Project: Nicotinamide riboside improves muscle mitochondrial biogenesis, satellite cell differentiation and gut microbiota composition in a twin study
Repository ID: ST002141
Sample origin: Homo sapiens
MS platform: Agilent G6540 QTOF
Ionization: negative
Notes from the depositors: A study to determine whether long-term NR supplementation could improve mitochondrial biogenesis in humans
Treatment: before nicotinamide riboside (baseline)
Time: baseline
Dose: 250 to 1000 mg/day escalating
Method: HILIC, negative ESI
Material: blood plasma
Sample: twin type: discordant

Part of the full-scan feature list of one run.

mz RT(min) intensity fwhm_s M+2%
610.996 11.70 2.1e3 33 -
716.997 11.70 1.9e3 35 -
220.986 11.70 1.2e3 21 -
963.013 11.70 1.2e3 7 -
662.998 11.71 2.1e3 94 -
971.005 11.71 1.5e3 44 -
494.993 11.72 2.0e3 65 -
278.993 11.72 1.7e3 4 -
232.987 11.72 1.2e3 22 -
841.001 11.74 1.7e3 95 -
901.005 11.74 1.3e3 7 -
1053.004 11.74 1.2e3 25 -
180.990 11.75 1.9e3 83 -
246.984 11.75 1.7e3 10 -
290.993 11.75 1.7e3 9 -
238.996 11.76 1.7e3 35 -
260.997 11.76 1.6e3 20 -
1095.005 11.76 1.2e3 54 -
819.000 11.77 1.9e3 52 -
787.004 11.77 1.5e3 3 -
648.996 11.78 2.1e3 41 -
885.002 11.78 1.7e3 56 -
777.000 11.79 2.0e3 88 -
247.000 11.79 1.7e3 10 -
944.999 11.79 1.5e3 26 -
234.984 11.79 1.4e3 9 -
1041.004 11.79 1.3e3 64 -
1012.994 11.80 1.2e3 4 -
722.998 11.81 2.0e3 76 -
608.996 11.81 1.9e3 23 -
290.989 11.83 1.8e3 7 -
959.003 11.83 1.7e3 66 -
272.997 11.83 1.5e3 13 -
961.002 11.83 1.5e3 44 -
1029.006 11.83 1.4e3 80 -
738.998 11.84 1.8e3 21 -
222.998 11.84 1.5e3 20 -
190.995 11.84 1.2e3 14 -
286.986 11.85 2.1e3 12 -
330.991 11.85 1.5e3 7 -
1049.008 11.85 1.3e3 28 -
983.008 11.85 1.2e3 4 -
284.997 11.87 1.6e3 4 -
827.001 11.88 1.9e3 96 -
288.996 11.88 1.8e3 23 -
1155.006 11.88 1.3e3 67 -
867.002 11.89 1.7e3 31 -
1117.003 11.89 1.3e3 24 -
1031.006 11.90 1.3e3 31 -
628.998 11.91 2.1e3 78 -
821.002 11.91 1.7e3 24 -
706.997 11.92 1.9e3 59 -
254.994 11.92 1.2e3 3 -
1063.005 11.93 1.2e3 93 -
247.000 11.94 1.5e3 5 -
304.989 11.95 2.1e3 12 -
290.996 11.95 1.9e3 5 -
1135.009 11.95 1.2e3 70 -
328.989 11.96 1.9e3 7 -
234.986 11.96 1.5e3 11 -
960.999 11.96 1.3e3 12 -
578.995 11.98 2.0e3 81 -
657.002 11.98 1.9e3 6 -
1097.006 11.98 1.2e3 52 -
944.989 11.98 1.2e3 5 -
739.006 11.99 1.7e3 6 -
887.009 11.99 1.4e3 4 -
1087.006 11.99 1.2e3 68 -
260.995 12.00 1.7e3 12 -
242.992 12.00 1.3e3 2 -
414.995 12.02 2.1e3 20 -
626.999 12.02 1.9e3 3 -
254.990 12.02 1.7e3 7 -
819.002 12.03 1.8e3 14 -
853.003 12.03 1.6e3 76 -
1007.005 12.04 1.4e3 61 -
645.002 12.05 1.9e3 7 -
252.986 12.05 1.5e3 15 -
1047.007 12.06 1.2e3 42 -
236.984 12.08 1.8e3 7 -
702.999 12.09 2.0e3 36 -
651.004 12.09 1.7e3 4 -
328.997 12.09 1.7e3 4 -
945.000 12.09 1.5e3 28 -
242.989 12.10 1.8e3 26 -
246.984 12.11 1.8e3 12 -
282.994 12.11 1.5e3 18 -
744.998 12.12 2.0e3 29 -
364.996 12.12 1.5e3 9 -
212.991 12.12 1.3e3 7 -
965.003 12.12 1.3e3 13 -
224.992 12.12 1.2e3 7 -
298.993 12.13 2.1e3 39 -
915.002 12.13 1.8e3 73 -
834.995 12.13 1.6e3 5 -
248.998 12.13 1.4e3 5 -
272.992 12.14 1.4e3 7 -
272.996 12.16 1.8e3 11 -
209.004 12.17 1.5e3 21 -
290.997 12.18 1.6e3 10 -
